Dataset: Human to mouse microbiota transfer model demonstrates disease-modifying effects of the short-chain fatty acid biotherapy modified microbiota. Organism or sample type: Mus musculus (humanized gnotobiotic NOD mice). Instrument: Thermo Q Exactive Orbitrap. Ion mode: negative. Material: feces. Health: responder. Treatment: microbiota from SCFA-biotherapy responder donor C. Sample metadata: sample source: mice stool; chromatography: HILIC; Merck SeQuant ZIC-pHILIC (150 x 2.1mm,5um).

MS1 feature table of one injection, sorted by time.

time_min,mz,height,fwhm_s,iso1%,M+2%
14.35,315.0827,3.8e5,10,-,-
14.35,250.0387,3.1e5,26,-,-
14.37,85.0291,5.1e5,43,-,-
14.37,274.1281,4.1e5,21,-,-
14.37,428.1667,2.9e5,19,-,-
14.37,275.0540,2.4e5,24,-,-
14.38,89.0241,1.2e6,9,-,-
14.38,194.5341,3.0e5,5,-,-
14.40,314.0550,2.4e5,25,-,-
14.41,146.0268,4.4e5,10,-,-
14.41,170.0457,4.3e5,29,-,-
14.41,237.1242,3.3e5,21,-,-
14.41,254.0780,3.1e5,22,-,-
14.43,194.0322,1.2e6,16,19,-
14.43,332.1459,5.8e5,17,-,-
14.43,195.0214,2.5e5,8,-,-
14.44,196.0283,1.8e6,25,-,-
14.44,286.0591,6.7e5,37,-,-
14.44,173.0453,5.6e5,55,-,-
14.44,174.0770,5.4e5,42,-,-
14.44,336.0726,4.6e5,33,-,-
14.44,201.1243,2.6e5,19,-,-
14.44,232.0280,2.4e5,42,-,-
14.44,157.0617,2.3e5,21,-,-
14.44,382.1974,2.3e5,27,-,-
14.46,187.0246,4.5e5,22,-,-
14.46,171.0296,3.6e5,26,-,-
14.46,182.0569,3.5e5,14,-,-
14.46,288.0712,3.4e5,15,-,-
14.46,315.0544,2.6e5,25,-,-
14.46,360.1412,2.6e5,38,-,-
14.46,156.0665,2.5e5,49,-,-
14.46,323.0559,2.3e5,20,-,-
14.47,249.0969,7.7e5,19,-,-
14.47,470.1443,3.3e5,17,-,-
14.47,414.1609,2.6e5,28,-,-
14.49,383.0990,4.8e5,20,-,-
14.49,406.0728,3.6e5,21,-,-
14.49,277.1402,3.0e5,18,-,-
14.50,118.0508,2.2e6,17,-,-
